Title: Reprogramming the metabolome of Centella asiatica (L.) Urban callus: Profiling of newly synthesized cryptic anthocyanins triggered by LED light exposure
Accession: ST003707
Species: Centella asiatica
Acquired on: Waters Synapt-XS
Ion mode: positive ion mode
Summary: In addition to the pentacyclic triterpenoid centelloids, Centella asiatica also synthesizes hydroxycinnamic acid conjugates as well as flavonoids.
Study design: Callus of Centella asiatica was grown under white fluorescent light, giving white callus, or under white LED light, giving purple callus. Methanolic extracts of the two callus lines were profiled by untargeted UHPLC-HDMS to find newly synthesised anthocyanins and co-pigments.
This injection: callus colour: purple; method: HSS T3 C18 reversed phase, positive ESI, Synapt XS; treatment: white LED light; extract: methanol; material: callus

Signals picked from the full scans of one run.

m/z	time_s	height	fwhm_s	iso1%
577.559	910	2.3e2	7	-
267.291	910	2.3e2	6	-
449.401	910	1.8e2	1	-
514.413	910	4.5e2	2	28
187.143	910	4.2e2	18	-
492.436	910	4.1e2	2	-
611.908	910	2.9e2	2	-
471.381	910	2.4e2	2	-
471.400	910	1.8e2	1	-
514.419	910	4.0e2	3	32
448.401	910	3.6e2	3	-
301.103	910	2.1e2	4	-
225.154	911	3.0e2	7	-
675.492	911	1.8e2	2	57
577.568	911	2.5e2	11	-
678.458	911	2.3e2	2	-
677.947	911	2.2e2	3	-
600.566	911	2.1e2	3	-
653.957	911	2.0e2	2	-
699.979	911	2.0e2	2	82
655.945	911	4.9e2	2	93
435.393	911	3.7e2	3	38
731.528	911	2.6e2	8	-
592.365	911	2.2e2	1	-
158.110	911	2.1e2	9	-
599.554	912	4.0e2	7	-
658.419	912	3.2e2	2	53
367.256	912	3.9e2	1	-
653.457	912	3.3e2	3	29
687.548	912	2.7e2	4	-
636.383	912	2.1e2	2	92
158.168	912	1.9e2	5	-
522.402	912	1.8e2	2	-
631.442	912	4.6e2	2	75
634.921	912	3.0e2	2	-
704.600	912	2.8e2	2	-
653.481	912	2.5e2	1	34
636.412	912	4.3e2	2	62
631.453	912	4.0e2	2	66
653.470	912	2.5e2	3	33
543.374	912	2.0e2	1	-
593.363	912	1.8e2	2	-
614.390	913	5.4e2	3	-
631.466	913	3.8e2	2	-
734.545	913	2.2e2	10	-
609.434	913	5.6e2	3	74
687.561	913	2.5e2	3	-
592.875	913	3.4e2	3	-
301.102	913	3.1e2	2	-
631.938	913	2.2e2	2	-
610.446	913	2.0e2	3	-
600.924	913	2.1e2	3	63
569.399	913	1.9e2	1	-
578.909	913	1.8e2	3	-
367.259	913	4.6e2	3	33
230.161	913	3.6e2	25	-
546.858	913	3.0e2	3	-
579.401	913	2.2e2	2	-
556.890	913	1.9e2	2	99
615.396	913	1.8e2	3	-
217.124	914	2.6e2	7	-
559.367	914	2.2e2	3	-
522.400	914	2.2e2	2	-
345.277	914	5.0e2	4	32
498.415	914	3.8e2	3	-
559.357	914	1.8e2	2	-
267.294	914	1.8e2	2	-
704.573	914	3.1e2	4	44
512.861	914	1.8e2	2	88
1024.688	914	1.8e2	2	-
546.874	914	3.8e2	2	-
537.349	914	2.1e2	2	59
1029.645	914	2.0e2	2	-
1024.707	914	1.9e2	3	67
1030.683	914	1.8e2	2	-
710.551	915	3.8e2	3	-
522.390	915	2.6e2	1	-
980.653	915	2.3e2	3	-
731.518	915	2.2e2	7	-
527.334	915	2.0e2	2	44
231.149	915	1.9e2	2	-
504.319	915	5.3e2	2	68
733.539	915	3.9e2	15	-
599.540	915	3.3e2	1	-
224.147	915	2.6e2	5	-
1024.728	915	2.6e2	3	64
482.307	915	2.5e2	1	-
499.355	915	2.3e2	2	-
479.819	915	2.0e2	4	-
527.323	915	1.9e2	1	-
986.646	915	1.8e2	2	-
941.635	915	2.6e2	1	42
985.657	915	2.5e2	2	-
319.255	915	2.4e2	4	-
601.561	915	2.2e2	3	41
525.364	915	1.8e2	2	-
980.676	915	3.3e2	3	69
897.570	915	2.8e2	1	75
941.589	915	2.7e2	2	-
981.699	915	2.2e2	3	-
941.600	916	3.2e2	2	65
936.658	916	3.1e2	3	60
985.634	916	2.8e2	2	-
897.590	916	2.6e2	2	62
480.321	916	2.0e2	3	-
892.622	916	3.2e2	3	61
848.573	916	3.0e2	1	-
187.145	916	2.6e2	2	-
199.198	916	2.4e2	11	-
760.547	916	2.4e2	2	-
281.271	916	2.2e2	8	-
734.552	916	1.8e2	5	-
848.598	916	3.3e2	3	56
853.566	916	2.6e2	2	-
733.567	916	2.6e2	2	-
183.139	916	1.8e2	5	-
435.404	917	2.7e2	4	-
809.528	917	3.9e2	2	40
342.128	917	3.7e2	2	-
805.574	917	2.3e2	2	44
761.523	917	1.9e2	2	35
760.533	917	4.2e2	3	47
716.499	917	3.4e2	4	-
711.571	917	3.1e2	2	-
765.491	917	3.7e2	3	-
687.556	917	3.2e2	2	-
766.485	917	2.0e2	3	-
722.449	917	1.9e2	2	-
302.168	918	4.8e2	3	-
577.566	918	3.3e2	3	-
716.487	918	2.6e2	2	44
722.464	918	2.0e2	1	-
677.425	918	3.7e2	2	-
190.068	918	3.4e2	2	-
677.447	918	3.1e2	1	-
705.598	918	1.8e2	8	-
280.123	918	3.5e2	2	-
633.399	918	3.2e2	2	41
672.472	918	2.6e2	2	52
545.333	918	2.3e2	2	-
501.310	918	2.1e2	2	-
601.567	918	1.8e2	5	-
242.307	919	3.7e2	3	-
677.435	919	3.1e2	3	-
589.368	919	2.2e2	3	43
711.558	919	3.9e2	16	-
733.536	919	3.9e2	2	-
170.110	919	2.9e2	7	-
710.537	919	3.5e2	5	-
687.546	919	2.5e2	3	47
628.441	919	2.0e2	2	-
158.167	920	1.8e2	4	-
297.268	920	3.1e2	10	-
600.552	920	2.1e2	8	-
600.572	920	2.1e2	2	-
171.165	920	4.8e2	34	-
731.528	920	2.6e2	4	-
728.571	920	1.8e2	3	-
280.120	921	3.5e2	5	-
201.214	921	3.0e2	1	-
435.396	921	2.5e2	7	-
704.559	921	2.0e2	2	-
355.314	921	1.9e2	3	-
734.542	921	1.8e2	2	-
711.592	922	2.1e2	2	-
207.141	922	2.4e2	2	-
267.294	922	2.0e2	5	-
711.553	922	3.5e2	2	-
687.571	922	2.8e2	2	-
217.124	922	2.7e2	6	-
283.287	922	2.6e2	7	-
389.232	922	2.4e2	1	-
435.406	922	1.9e2	5	-
224.148	922	1.8e2	3	-
342.132	923	4.8e2	21	-
704.597	923	3.0e2	3	47
705.576	923	1.9e2	10	43
301.100	923	2.4e2	3	-
187.143	924	3.9e2	9	-
280.125	924	3.4e2	6	-
205.106	924	2.1e2	4	-
269.282	924	2.1e2	2	-
601.576	924	1.9e2	5	-
228.249	924	2.9e2	1	-
731.538	924	2.6e2	7	-
712.555	924	1.8e2	5	-
577.556	924	2.0e2	4	-
360.273	924	2.4e2	4	-
267.289	924	2.1e2	2	-
301.094	924	1.8e2	1	-
355.327	924	1.8e2	2	-
225.155	925	3.0e2	10	-
319.254	925	2.2e2	2	-
577.570	925	2.4e2	6	-
281.274	925	1.9e2	2	-
207.143	926	3.3e2	17	-
687.569	926	2.8e2	2	-
297.266	926	2.6e2	6	-
704.609	926	1.9e2	1	-
734.541	926	2.0e2	4	-
